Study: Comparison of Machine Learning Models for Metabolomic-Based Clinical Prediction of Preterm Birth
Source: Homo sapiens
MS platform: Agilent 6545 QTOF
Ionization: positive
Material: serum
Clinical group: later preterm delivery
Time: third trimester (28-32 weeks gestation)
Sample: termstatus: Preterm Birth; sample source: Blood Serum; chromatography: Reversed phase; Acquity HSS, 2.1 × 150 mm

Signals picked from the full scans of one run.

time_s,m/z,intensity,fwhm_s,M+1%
839,633.148,1.0e3,4,-
844,640.549,1.5e3,4,38
844,343.193,4.9e2,4,-
844,382.223,1.3e3,5,30
844,450.210,9.5e2,4,-
844,639.455,6.2e2,3,-
845,542.476,2.4e3,3,29
845,341.197,1.0e3,5,-
845,140.068,4.3e2,3,-
845,541.382,4.3e2,2,-
845,427.244,8.2e2,4,-
846,494.564,9.4e2,79,-
847,460.268,1.3e3,12,-
851,103.955,2.6e3,100,-
851,441.403,7.7e2,6,-
852,418.327,8.2e2,5,-
852,396.345,7.6e2,5,-
856,269.208,4.3e2,21,-
864,306.894,4.5e2,61,-
864,413.265,6.3e2,6,-
866,145.984,4.9e2,98,-
868,393.296,9.5e2,4,36
869,105.953,1.2e3,92,-
873,284.114,2.1e3,5,31
873,629.233,1.4e3,5,30
873,388.210,6.7e2,15,-
873,283.107,1.3e3,4,-
873,607.250,1.1e3,5,39
873,581.238,9.8e2,4,38
873,299.138,2.7e3,6,16
873,583.252,7.6e2,5,-
874,641.189,1.3e3,7,40
874,663.171,4.3e2,5,-
874,100.112,4.4e2,37,-
875,643.185,5.3e2,7,-
880,339.344,6.9e2,7,-
881,619.489,1.3e3,6,36
883,187.983,9.6e2,15,-
883,288.903,5.1e2,14,-
883,70.495,8.6e2,7,-
884,86.941,6.5e2,15,-
884,92.503,1.5e3,10,-
884,453.783,1.2e3,12,-
884,252.972,7.1e2,25,-
884,116.971,6.2e2,12,-
884,71.492,5.7e2,9,-
884,83.996,4.9e2,7,-
885,71.990,8.2e2,8,-
885,147.952,8.0e2,15,-
885,79.997,4.7e2,7,-
885,141.983,1.8e3,14,-
885,286.906,2.8e3,13,17
885,142.991,2.0e3,14,-
885,494.810,1.4e3,11,-
885,162.945,1.3e3,9,-
885,78.999,1.2e3,9,-
885,113.947,1.1e3,14,-
885,57.934,9.6e2,11,-
885,102.954,8.3e2,12,-
885,75.945,7.5e2,12,-
886,116.952,1.8e3,14,-
886,84.945,1.6e3,14,-
886,185.988,1.6e3,16,-
886,111.020,1.4e3,9,-
886,205.969,7.4e2,10,-
886,246.880,6.4e2,15,-
886,165.991,5.7e2,9,-
886,247.877,5.4e2,14,-
886,215.889,4.9e2,14,-
886,97.953,4.7e2,8,-
886,115.942,4.6e2,17,-
886,101.964,2.4e3,15,-
886,124.964,2.4e3,9,-
886,91.008,2.1e3,9,-
886,117.959,1.4e3,12,-
886,188.978,1.3e3,17,-
886,93.503,4.5e2,10,-
886,87.936,1.3e3,14,-
886,92.005,1.3e3,8,-
886,138.980,1.2e3,9,-
886,285.911,1.1e3,14,-
886,125.972,7.8e2,13,-
886,112.018,6.0e2,12,-
887,241.889,4.5e2,12,-
887,74.938,5.3e2,15,-
887,296.293,4.6e2,12,-
887,190.977,4.4e2,16,-
889,437.265,4.8e2,5,-
889,281.247,2.1e3,9,17
889,299.257,5.8e2,11,-
889,263.236,4.5e2,8,-
893,876.799,4.8e2,10,-
894,619.489,1.6e3,10,36
894,655.424,9.1e2,12,-
894,317.267,8.8e2,11,-
894,614.533,6.6e2,7,44
894,597.507,4.5e2,8,-
895,653.427,2.3e3,13,-
896,654.430,8.5e2,16,-
896,656.426,4.6e2,13,-
898,380.207,7.2e2,15,-
898,423.250,4.8e2,24,-
900,395.219,4.5e2,22,-
903,90.507,2.6e3,2,-
903,365.135,1.2e3,2,-
903,441.295,1.0e3,2,-
903,437.190,5.5e2,2,-
904,881.754,5.5e2,2,85
904,294.937,4.5e2,15,-
904,430.912,4.4e2,68,-
918,118.122,4.4e2,46,-
920,143.033,4.7e2,7,-
997,118.122,4.3e2,37,-
1105,118.122,4.8e2,68,-
